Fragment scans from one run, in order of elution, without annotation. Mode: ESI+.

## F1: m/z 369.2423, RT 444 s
81.070 / 28, 93.070 / 15, 95.086 / 16, 107.086 / 15, 109.101 / 13, 119.086 / 11, 121.101 / 11, 133.101 / 10, 147.117 / 10, 165.091 / 68, 203.107 / 100, 204.110 / 26, 205.123 / 21, 243.138 / 17

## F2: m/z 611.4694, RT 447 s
67.055 / 79, 79.055 / 44, 81.070 / 100, 93.070 / 67, 95.086 / 92, 105.070 / 48, 107.086 / 55, 109.101 / 56, 119.086 / 56, 121.101 / 57, 133.101 / 51, 145.101 / 51, 147.117 / 50, 159.117 / 48

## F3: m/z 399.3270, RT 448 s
57.071 / 17, 81.070 / 41, 93.070 / 21, 95.086 / 100, 107.086 / 33, 109.102 / 38, 119.086 / 17, 121.101 / 40, 133.101 / 19, 135.117 / 52, 147.117 / 30, 149.133 / 49, 191.179 / 74, 209.154 / 17

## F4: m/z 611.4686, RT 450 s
67.055 / 81, 79.055 / 44, 81.070 / 100, 93.070 / 69, 95.086 / 88, 107.086 / 53, 109.101 / 47, 119.086 / 51, 121.101 / 49, 131.085 / 44, 133.101 / 61, 145.101 / 48, 147.117 / 55, 159.117 / 46

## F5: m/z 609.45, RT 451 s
67.055 / 70, 79.055 / 52, 81.070 / 100, 93.070 / 74, 95.086 / 86, 107.086 / 49, 109.101 / 45, 119.086 / 46, 121.101 / 45, 131.085 / 47, 133.101 / 51, 145.101 / 54, 147.117 / 40, 159.117 / 44

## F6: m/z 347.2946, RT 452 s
67.055 / 34, 69.070 / 32, 79.055 / 37, 81.070 / 90, 93.070 / 85, 95.086 / 100, 107.086 / 75, 109.101 / 67, 121.101 / 85, 123.117 / 34, 133.101 / 32, 135.117 / 75, 147.117 / 34, 149.132 / 63

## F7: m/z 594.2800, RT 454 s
447.216 / 5, 460.225 / 14, 461.232 / 18, 462.237 / 7, 492.255 / 4, 505.221 / 9, 506.224 / 4, 533.256 / 100, 534.259 / 61, 535.262 / 7, 594.280 / 55

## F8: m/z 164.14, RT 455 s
72.938 / 16, 90.948 / 6, 107.086 / 3, 113.964 / 61, 131.974 / 19, 137.096 / 3, 164.143 / 100

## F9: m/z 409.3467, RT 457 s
81.070 / 84, 93.070 / 60, 95.086 / 100, 105.070 / 37, 107.086 / 60, 109.101 / 75, 119.086 / 59, 121.101 / 64, 123.117 / 46, 135.117 / 51, 147.116 / 47, 149.132 / 67, 159.117 / 40, 161.132 / 47

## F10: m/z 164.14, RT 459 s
72.938 / 17, 90.948 / 7, 113.964 / 66, 131.974 / 19, 164.143 / 100

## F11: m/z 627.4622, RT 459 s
67.055 / 93, 79.055 / 71, 81.070 / 100, 91.055 / 51, 93.070 / 86, 95.086 / 77, 105.070 / 48, 107.086 / 93, 109.101 / 52, 119.085 / 50, 121.101 / 54, 133.101 / 44, 149.096 / 65, 219.174 / 39

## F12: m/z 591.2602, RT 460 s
487.250 / 6, 531.239 / 100, 532.242 / 26, 591.259 / 63

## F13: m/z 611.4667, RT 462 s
67.055 / 68, 69.070 / 42, 79.055 / 41, 81.070 / 100, 93.070 / 62, 95.086 / 76, 105.070 / 39, 107.086 / 57, 109.101 / 49, 119.086 / 46, 121.101 / 42, 133.101 / 46, 135.117 / 32, 145.100 / 35

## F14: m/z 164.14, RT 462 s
72.938 / 21, 90.948 / 9, 113.964 / 78, 131.974 / 23, 164.143 / 100

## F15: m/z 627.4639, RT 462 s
67.055 / 83, 79.055 / 87, 81.070 / 100, 89.060 / 44, 91.055 / 44, 93.070 / 91, 95.086 / 84, 105.070 / 51, 107.086 / 95, 109.101 / 70, 119.086 / 71, 121.101 / 59, 133.101 / 63, 149.096 / 71

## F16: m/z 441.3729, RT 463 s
69.070 / 59, 81.070 / 74, 93.070 / 47, 95.086 / 100, 107.086 / 80, 109.101 / 89, 119.086 / 38, 121.101 / 77, 123.117 / 45, 133.101 / 42, 135.117 / 55, 147.117 / 42, 149.132 / 56, 233.190 / 55

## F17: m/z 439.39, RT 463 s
69.070 / 67, 81.070 / 68, 95.086 / 100, 107.086 / 55, 109.101 / 85, 119.086 / 39, 121.101 / 62, 123.117 / 48, 125.132 / 45, 135.117 / 58, 147.117 / 46, 149.132 / 43, 191.179 / 41, 209.190 / 46

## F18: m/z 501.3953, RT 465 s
69.071 / 53, 81.070 / 57, 93.070 / 44, 95.086 / 75, 97.102 / 55, 107.086 / 100, 109.101 / 69, 121.101 / 76, 123.117 / 41, 125.096 / 70, 133.101 / 38, 135.117 / 53, 147.117 / 33, 163.148 / 71

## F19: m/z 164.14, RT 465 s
72.938 / 20, 90.948 / 7, 107.086 / 3, 113.964 / 79, 131.974 / 21, 140.984 / 3, 164.143 / 100

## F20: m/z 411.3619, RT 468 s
57.071 / 8, 69.070 / 9, 71.086 / 8, 81.070 / 78, 85.102 / 7, 93.070 / 8, 95.086 / 17, 107.049 / 14, 107.086 / 10, 109.101 / 9, 121.101 / 8, 135.117 / 8, 157.101 / 14, 411.362 / 100

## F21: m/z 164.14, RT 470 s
72.938 / 22, 90.948 / 7, 107.086 / 4, 113.964 / 80, 131.974 / 19, 164.143 / 100

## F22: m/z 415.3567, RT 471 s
69.070 / 52, 81.070 / 87, 93.070 / 60, 95.086 / 100, 107.086 / 62, 109.101 / 62, 119.086 / 42, 121.101 / 74, 123.117 / 37, 133.101 / 43, 135.117 / 62, 147.117 / 37, 149.132 / 52, 163.148 / 33

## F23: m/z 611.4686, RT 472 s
67.055 / 84, 79.055 / 52, 81.070 / 96, 93.070 / 91, 95.086 / 100, 105.070 / 49, 107.086 / 58, 109.101 / 59, 119.086 / 59, 121.101 / 65, 133.101 / 63, 145.101 / 54, 147.117 / 57, 159.117 / 51

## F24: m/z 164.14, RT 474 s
72.938 / 22, 90.948 / 7, 113.964 / 82, 131.974 / 21, 164.143 / 100

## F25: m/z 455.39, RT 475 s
69.070 / 71, 81.070 / 42, 83.086 / 37, 95.086 / 69, 107.086 / 45, 109.101 / 59, 121.101 / 50, 123.117 / 38, 125.132 / 100, 135.117 / 50, 163.148 / 32, 187.148 / 32, 191.179 / 30, 209.190 / 75

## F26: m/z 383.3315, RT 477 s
69.071 / 53, 81.071 / 82, 93.070 / 40, 95.086 / 100, 107.086 / 57, 109.102 / 87, 121.102 / 49, 123.117 / 38, 133.102 / 33, 135.117 / 53, 147.117 / 40, 149.133 / 36, 161.133 / 38, 383.329 / 36

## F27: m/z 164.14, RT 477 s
72.938 / 16, 90.948 / 6, 113.964 / 60, 131.974 / 16, 164.143 / 100

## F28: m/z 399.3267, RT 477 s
69.070 / 51, 81.070 / 94, 93.070 / 55, 95.086 / 100, 107.086 / 79, 109.101 / 94, 119.086 / 46, 121.101 / 56, 123.117 / 40, 133.101 / 45, 135.117 / 47, 147.117 / 47, 149.132 / 41, 159.117 / 39

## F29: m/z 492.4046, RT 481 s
55.055 / 32, 67.055 / 43, 69.070 / 63, 81.070 / 100, 93.070 / 72, 95.086 / 81, 105.070 / 43, 107.086 / 63, 109.101 / 76, 119.086 / 41, 121.101 / 39, 133.101 / 39, 145.101 / 30, 159.117 / 30

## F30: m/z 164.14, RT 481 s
72.938 / 11, 90.948 / 4, 107.086 / 2, 113.964 / 40, 122.072 / 2, 131.974 / 11, 164.144 / 100

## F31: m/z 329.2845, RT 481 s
69.071 / 40, 81.071 / 67, 93.070 / 33, 95.086 / 92, 107.086 / 51, 109.065 / 40, 109.102 / 100, 119.086 / 43, 121.101 / 48, 123.117 / 48, 147.117 / 36, 149.133 / 40, 161.132 / 37, 163.148 / 37

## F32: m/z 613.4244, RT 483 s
81.070 / 58, 93.070 / 56, 95.086 / 36, 105.070 / 79, 107.086 / 62, 109.101 / 42, 119.086 / 100, 121.101 / 66, 133.101 / 70, 145.101 / 81, 147.117 / 53, 157.101 / 52, 159.117 / 42, 173.132 / 32

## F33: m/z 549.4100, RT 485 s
81.070 / 55, 93.070 / 48, 95.086 / 55, 105.070 / 46, 107.086 / 71, 109.101 / 52, 119.086 / 84, 121.101 / 77, 133.101 / 100, 135.117 / 50, 145.101 / 66, 157.101 / 45, 159.117 / 41, 173.132 / 42

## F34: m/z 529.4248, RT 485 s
69.070 / 85, 71.086 / 36, 83.086 / 54, 95.086 / 67, 107.086 / 76, 109.101 / 80, 111.081 / 43, 121.101 / 100, 125.096 / 85, 133.101 / 44, 135.117 / 57, 175.111 / 36, 175.148 / 36, 191.179 / 67

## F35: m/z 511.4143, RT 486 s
69.070 / 53, 71.086 / 33, 81.070 / 43, 83.086 / 32, 93.070 / 33, 95.086 / 68, 97.101 / 35, 107.086 / 80, 109.101 / 65, 121.101 / 100, 123.117 / 38, 133.101 / 35, 135.117 / 60, 191.179 / 64

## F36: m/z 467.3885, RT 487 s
67.055 / 27, 69.070 / 30, 81.070 / 59, 83.086 / 21, 95.086 / 100, 107.086 / 46, 109.101 / 90, 119.086 / 24, 121.101 / 63, 123.117 / 77, 133.101 / 26, 135.117 / 44, 147.117 / 27, 149.132 / 27

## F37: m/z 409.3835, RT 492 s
69.071 / 31, 81.070 / 61, 95.086 / 100, 107.086 / 45, 109.102 / 99, 121.101 / 55, 123.117 / 70, 135.117 / 40, 137.133 / 46, 149.133 / 50, 161.133 / 34, 163.148 / 53, 175.148 / 32, 409.384 / 34

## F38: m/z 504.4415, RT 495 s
67.055 / 28, 69.071 / 58, 81.070 / 100, 93.070 / 56, 95.086 / 89, 105.070 / 35, 107.086 / 67, 109.102 / 92, 119.086 / 43, 121.101 / 59, 133.102 / 34, 135.117 / 44, 145.101 / 32, 159.117 / 32

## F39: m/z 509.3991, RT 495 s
69.070 / 58, 81.070 / 45, 95.086 / 45, 107.086 / 45, 109.101 / 46, 115.076 / 69, 123.117 / 100, 133.101 / 46, 135.080 / 67, 137.132 / 41, 161.096 / 72, 241.195 / 60, 259.206 / 68, 509.399 / 83

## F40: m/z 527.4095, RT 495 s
69.070 / 100, 81.070 / 49, 83.086 / 55, 89.060 / 54, 95.086 / 53, 97.101 / 59, 107.086 / 49, 109.101 / 54, 115.075 / 62, 121.101 / 49, 123.117 / 98, 133.101 / 51, 161.096 / 100, 217.122 / 70

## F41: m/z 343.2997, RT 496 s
69.071 / 57, 81.070 / 77, 93.070 / 48, 95.086 / 79, 107.086 / 52, 109.101 / 100, 119.086 / 38, 121.101 / 80, 123.117 / 41, 133.101 / 36, 135.117 / 61, 147.117 / 43, 149.132 / 50, 161.132 / 26

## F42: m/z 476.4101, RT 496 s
57.070 / 28, 67.055 / 36, 69.070 / 58, 81.070 / 87, 93.070 / 57, 95.086 / 100, 105.070 / 37, 107.086 / 75, 109.101 / 49, 119.085 / 51, 121.101 / 34, 133.101 / 33, 135.117 / 29, 147.117 / 30

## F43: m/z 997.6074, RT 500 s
333.204 / 12, 347.095 / 16, 365.105 / 7, 405.136 / 25, 525.340 / 28, 526.342 / 7, 551.283 / 37, 687.392 / 79, 688.396 / 15, 713.335 / 100, 714.339 / 18, 835.554 / 32, 836.558 / 10, 997.606 / 71

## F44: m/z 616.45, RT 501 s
69.070 / 1, 81.070 / 2, 89.060 / 1, 93.070 / 2, 95.086 / 2, 107.086 / 2, 109.102 / 1, 119.086 / 1, 121.101 / 2, 133.101 / 1, 145.101 / 1, 147.117 / 1, 331.172 / 2, 616.447 / 100

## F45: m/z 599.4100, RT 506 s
81.071 / 35, 93.070 / 58, 95.086 / 33, 105.070 / 37, 107.086 / 50, 109.102 / 32, 119.086 / 44, 121.101 / 100, 133.101 / 34, 145.101 / 40, 157.101 / 38, 159.117 / 29, 167.107 / 62, 233.154 / 56

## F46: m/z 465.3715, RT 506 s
63.887 / 58, 69.070 / 47, 81.070 / 92, 89.060 / 54, 93.070 / 50, 95.086 / 100, 107.086 / 65, 109.101 / 82, 119.086 / 46, 121.101 / 61, 133.101 / 42, 135.117 / 59, 161.132 / 44, 465.377 / 42

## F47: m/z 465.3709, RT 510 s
69.070 / 44, 81.070 / 83, 95.086 / 100, 107.086 / 57, 109.101 / 79, 119.086 / 42, 121.101 / 67, 123.117 / 47, 133.101 / 40, 135.117 / 49, 147.117 / 41, 149.132 / 42, 161.132 / 40, 173.132 / 35

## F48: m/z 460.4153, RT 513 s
69.071 / 54, 81.070 / 62, 83.086 / 19, 93.070 / 38, 95.086 / 62, 107.086 / 52, 109.102 / 58, 119.086 / 21, 121.101 / 38, 123.117 / 28, 135.117 / 44, 149.132 / 26, 179.107 / 18, 311.294 / 100

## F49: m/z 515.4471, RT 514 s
69.070 / 71, 71.086 / 45, 83.086 / 41, 95.086 / 78, 107.086 / 73, 109.101 / 73, 111.081 / 42, 121.101 / 100, 125.096 / 73, 135.117 / 95, 191.179 / 97, 201.164 / 51, 203.179 / 73, 269.226 / 64

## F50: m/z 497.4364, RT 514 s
69.071 / 30, 71.086 / 30, 81.070 / 35, 93.070 / 31, 95.086 / 81, 107.086 / 62, 109.102 / 56, 119.086 / 30, 121.101 / 95, 123.117 / 35, 133.101 / 30, 135.117 / 69, 191.179 / 100, 269.227 / 27

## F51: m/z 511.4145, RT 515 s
57.071 / 32, 69.070 / 39, 81.070 / 45, 83.086 / 31, 89.060 / 100, 95.086 / 69, 97.101 / 38, 107.086 / 43, 109.101 / 52, 121.101 / 64, 123.117 / 40, 133.101 / 37, 135.117 / 50, 189.164 / 41

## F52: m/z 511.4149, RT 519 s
63.925 / 49, 69.070 / 100, 81.070 / 39, 89.060 / 49, 95.086 / 61, 97.102 / 47, 107.086 / 46, 109.101 / 48, 121.101 / 75, 133.101 / 36, 135.080 / 78, 149.096 / 51, 161.096 / 39, 161.132 / 36

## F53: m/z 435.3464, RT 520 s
89.060 / 6, 93.070 / 21, 105.070 / 5, 107.086 / 36, 119.086 / 5, 121.065 / 11, 133.101 / 47, 135.117 / 19, 151.112 / 5, 153.055 / 12, 161.096 / 51, 162.099 / 5, 179.107 / 100, 180.110 / 8

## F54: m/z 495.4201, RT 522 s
89.060 / 26, 95.086 / 26, 107.086 / 20, 119.086 / 24, 123.117 / 58, 135.117 / 41, 137.133 / 25, 187.148 / 20, 189.128 / 20, 189.164 / 100, 221.190 / 25, 241.195 / 29, 259.206 / 49, 495.420 / 34

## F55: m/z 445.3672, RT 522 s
55.055 / 25, 57.071 / 62, 69.071 / 86, 71.086 / 46, 81.070 / 56, 83.086 / 68, 95.086 / 55, 97.102 / 46, 107.086 / 31, 109.102 / 32, 111.117 / 26, 139.075 / 100, 164.083 / 81, 165.091 / 78

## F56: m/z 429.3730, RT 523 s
57.071 / 40, 69.070 / 45, 71.086 / 45, 81.070 / 100, 85.102 / 29, 95.086 / 81, 97.102 / 29, 107.086 / 33, 109.101 / 44, 165.091 / 52, 175.112 / 58, 311.294 / 30, 411.362 / 56, 429.373 / 75

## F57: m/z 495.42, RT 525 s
81.070 / 21, 89.060 / 21, 95.086 / 25, 107.086 / 24, 119.086 / 24, 123.117 / 62, 133.101 / 22, 135.117 / 42, 137.133 / 26, 189.164 / 100, 221.190 / 23, 241.195 / 32, 259.205 / 48, 495.420 / 28

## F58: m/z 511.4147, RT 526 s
57.070 / 37, 69.070 / 100, 83.086 / 38, 107.086 / 43, 115.075 / 35, 121.101 / 95, 133.101 / 38, 135.080 / 60, 145.101 / 40, 149.096 / 68, 161.096 / 51, 161.132 / 40, 163.112 / 46, 261.221 / 42

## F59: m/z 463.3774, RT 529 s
57.071 / 48, 69.070 / 62, 71.086 / 31, 81.070 / 22, 83.086 / 30, 85.102 / 21, 95.086 / 25, 97.102 / 31, 137.059 / 32, 139.075 / 57, 165.054 / 25, 177.091 / 100, 179.070 / 28, 445.367 / 32

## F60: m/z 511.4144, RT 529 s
69.070 / 19, 71.086 / 9, 81.070 / 14, 83.050 / 13, 83.086 / 12, 93.070 / 13, 95.086 / 29, 107.086 / 29, 109.101 / 69, 119.086 / 11, 121.101 / 13, 135.080 / 13, 137.096 / 100, 169.122 / 15

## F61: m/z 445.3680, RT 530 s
57.071 / 54, 69.070 / 66, 71.086 / 50, 81.070 / 41, 83.086 / 51, 95.086 / 39, 97.101 / 40, 137.060 / 74, 139.075 / 32, 151.075 / 32, 165.091 / 95, 177.091 / 81, 179.070 / 100, 203.107 / 31

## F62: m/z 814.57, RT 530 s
447.217 / 4, 461.233 / 7, 462.237 / 6, 507.277 / 8, 508.279 / 5, 534.263 / 26, 535.270 / 100, 536.274 / 51, 537.276 / 6

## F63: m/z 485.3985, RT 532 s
69.070 / 29, 81.070 / 42, 95.086 / 91, 107.086 / 33, 109.101 / 100, 119.086 / 21, 121.101 / 34, 123.117 / 83, 133.101 / 36, 135.117 / 38, 137.133 / 29, 149.132 / 35, 163.148 / 22, 205.195 / 33

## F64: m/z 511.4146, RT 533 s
55.055 / 67, 69.070 / 81, 71.086 / 34, 81.070 / 49, 83.086 / 40, 93.070 / 40, 95.086 / 80, 97.101 / 36, 107.085 / 51, 109.101 / 65, 115.075 / 100, 121.101 / 52, 135.117 / 38, 217.122 / 34

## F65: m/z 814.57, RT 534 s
447.217 / 5, 461.233 / 8, 462.238 / 6, 507.278 / 9, 534.263 / 23, 535.270 / 100, 536.274 / 51, 537.276 / 5

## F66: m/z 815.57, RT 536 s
448.221 / 4, 461.234 / 5, 462.238 / 9, 507.283 / 4, 508.281 / 9, 534.263 / 12, 535.269 / 69, 536.274 / 100, 537.277 / 32

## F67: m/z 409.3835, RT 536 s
69.071 / 81, 81.070 / 100, 83.086 / 39, 95.086 / 100, 107.086 / 47, 109.102 / 89, 119.086 / 32, 121.101 / 54, 123.117 / 49, 133.101 / 29, 135.117 / 41, 147.117 / 28, 149.133 / 41, 161.133 / 38

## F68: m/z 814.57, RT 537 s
447.217 / 4, 461.234 / 7, 462.238 / 5, 507.278 / 8, 534.263 / 24, 535.271 / 100, 536.274 / 51, 537.276 / 6

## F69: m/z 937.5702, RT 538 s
527.268 / 14, 533.218 / 12, 537.251 / 65, 538.255 / 14, 541.245 / 15, 555.261 / 35, 571.256 / 91, 572.263 / 100, 573.267 / 19, 581.241 / 21, 599.251 / 75, 600.255 / 19, 641.261 / 16, 659.273 / 11

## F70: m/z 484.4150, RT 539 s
69.070 / 74, 81.070 / 100, 93.070 / 61, 95.086 / 76, 105.070 / 27, 107.086 / 69, 109.102 / 48, 110.097 / 86, 119.086 / 37, 121.101 / 49, 133.101 / 35, 135.117 / 45, 147.117 / 29, 217.049 / 49

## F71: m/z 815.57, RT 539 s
63.973 / 5, 448.220 / 5, 461.233 / 4, 462.237 / 10, 508.281 / 8, 534.263 / 10, 535.269 / 65, 536.274 / 100, 537.277 / 33

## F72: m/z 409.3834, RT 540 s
69.071 / 66, 81.070 / 79, 83.086 / 42, 95.086 / 100, 107.086 / 43, 109.101 / 82, 119.086 / 30, 121.101 / 58, 123.117 / 54, 133.101 / 29, 135.117 / 46, 137.133 / 30, 147.117 / 32, 149.133 / 43

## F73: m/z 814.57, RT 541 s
447.217 / 4, 461.233 / 8, 462.238 / 5, 507.276 / 8, 508.280 / 4, 534.263 / 23, 535.270 / 100, 536.274 / 49, 537.276 / 5

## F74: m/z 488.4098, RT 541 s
57.071 / 11, 71.086 / 12, 81.070 / 5, 85.102 / 7, 149.096 / 7, 165.091 / 100, 166.094 / 7, 177.091 / 15, 191.107 / 6, 205.122 / 5

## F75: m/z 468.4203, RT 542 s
69.070 / 79, 81.070 / 100, 89.060 / 31, 93.070 / 43, 95.086 / 61, 107.086 / 54, 109.101 / 43, 110.097 / 59, 119.086 / 28, 121.101 / 36, 123.117 / 21, 133.101 / 21, 135.117 / 35, 147.117 / 20

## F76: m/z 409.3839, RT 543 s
69.071 / 68, 81.070 / 88, 83.086 / 30, 95.086 / 100, 107.086 / 45, 109.101 / 86, 119.086 / 29, 121.101 / 50, 123.117 / 52, 135.117 / 44, 137.133 / 27, 147.117 / 29, 149.133 / 35, 161.133 / 34

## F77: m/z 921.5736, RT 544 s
509.216 / 10, 519.240 / 17, 533.219 / 10, 537.250 / 28, 549.250 / 26, 555.265 / 11, 565.245 / 100, 566.248 / 22, 583.255 / 28, 593.240 / 56, 594.243 / 12, 625.266 / 44, 626.268 / 10, 643.276 / 18

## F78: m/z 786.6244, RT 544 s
81.070 / 5, 95.086 / 5, 137.060 / 22, 165.091 / 100, 166.095 / 5, 199.111 / 5, 203.106 / 11, 217.122 / 5, 231.174 / 5, 249.185 / 5, 277.180 / 11

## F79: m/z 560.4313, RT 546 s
87.045 / 11, 132.066 / 13, 165.091 / 100, 166.094 / 5, 177.055 / 10, 203.107 / 6, 205.123 / 4, 428.364 / 4

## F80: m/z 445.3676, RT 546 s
55.055 / 29, 57.071 / 62, 69.070 / 79, 71.086 / 43, 81.070 / 46, 83.086 / 56, 95.086 / 40, 97.101 / 35, 151.075 / 76, 165.091 / 96, 177.091 / 44, 179.070 / 100, 191.106 / 28, 203.106 / 76

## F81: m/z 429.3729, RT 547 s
57.071 / 16, 69.071 / 6, 71.086 / 13, 81.070 / 5, 85.102 / 7, 95.086 / 7, 149.096 / 10, 163.112 / 12, 164.083 / 11, 165.091 / 100, 166.095 / 9, 177.091 / 12, 191.107 / 12, 205.122 / 12

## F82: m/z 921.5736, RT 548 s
509.216 / 19, 537.250 / 64, 549.250 / 27, 555.264 / 31, 565.244 / 100, 566.248 / 23, 582.247 / 23, 583.255 / 91, 584.260 / 32, 593.240 / 55, 611.250 / 18, 625.266 / 55, 643.276 / 89, 644.280 / 24

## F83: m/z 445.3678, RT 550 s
57.071 / 52, 69.070 / 58, 71.086 / 35, 81.070 / 30, 83.086 / 38, 97.102 / 28, 151.075 / 80, 164.083 / 22, 165.091 / 100, 177.091 / 38, 189.091 / 32, 191.106 / 27, 203.106 / 81, 217.122 / 25

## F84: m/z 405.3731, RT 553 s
57.071 / 27, 71.086 / 32, 85.102 / 22, 93.070 / 53, 95.086 / 49, 111.081 / 48, 139.075 / 100, 153.091 / 45, 167.106 / 32, 181.122 / 32, 195.138 / 26, 209.154 / 23, 223.169 / 13, 405.373 / 43

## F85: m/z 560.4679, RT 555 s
69.070 / 20, 81.070 / 63, 93.070 / 11, 95.086 / 48, 105.070 / 11, 107.086 / 31, 109.102 / 31, 119.086 / 27, 121.101 / 37, 133.101 / 12, 161.132 / 18, 165.091 / 86, 177.054 / 18, 203.107 / 100

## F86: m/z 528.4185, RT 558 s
69.070 / 5, 121.101 / 5, 165.091 / 6, 187.075 / 100, 188.079 / 8, 201.091 / 7, 202.098 / 6, 203.107 / 14, 244.109 / 27, 245.117 / 34, 262.121 / 9, 263.127 / 49, 264.131 / 5, 453.372 / 17

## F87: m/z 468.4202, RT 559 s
64.012 / 14, 67.055 / 14, 69.071 / 82, 81.070 / 100, 93.070 / 33, 95.086 / 51, 107.086 / 34, 109.101 / 35, 110.097 / 56, 119.086 / 16, 121.101 / 27, 123.117 / 16, 135.117 / 27, 468.426 / 18

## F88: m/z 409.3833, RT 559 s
69.070 / 74, 81.070 / 94, 83.086 / 29, 95.086 / 100, 107.086 / 44, 109.101 / 87, 121.101 / 50, 123.117 / 54, 135.117 / 40, 137.133 / 33, 147.117 / 31, 149.133 / 40, 161.133 / 33, 189.164 / 29

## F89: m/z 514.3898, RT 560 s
63.990 / 18, 69.071 / 10, 81.070 / 11, 95.086 / 12, 107.086 / 15, 121.101 / 11, 190.159 / 14, 204.174 / 100, 205.178 / 10, 272.236 / 9, 398.305 / 21, 482.363 / 16, 496.378 / 17, 514.389 / 19

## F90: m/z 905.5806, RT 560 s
493.224 / 7, 494.231 / 4, 507.241 / 5, 567.261 / 94, 568.264 / 20, 595.256 / 19, 596.261 / 6, 626.275 / 31, 627.282 / 100, 628.285 / 20

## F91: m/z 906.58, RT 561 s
493.224 / 8, 494.228 / 6, 507.240 / 5, 567.260 / 90, 568.263 / 49, 569.267 / 7, 595.255 / 17, 596.259 / 11, 626.273 / 23, 627.281 / 100, 628.284 / 56, 629.288 / 7

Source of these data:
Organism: Euphorbiaceae
Mass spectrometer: Q-Exactive Plus
Preparation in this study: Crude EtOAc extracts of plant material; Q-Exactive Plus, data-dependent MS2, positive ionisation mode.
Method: Q-Exactive Plus, ddMS2, positive mode
Setting: New Caledonia
Extract: ethyl acetate
Material: plant crude extract
Title: New Caledonian Euphorbiaceae part1
MassIVE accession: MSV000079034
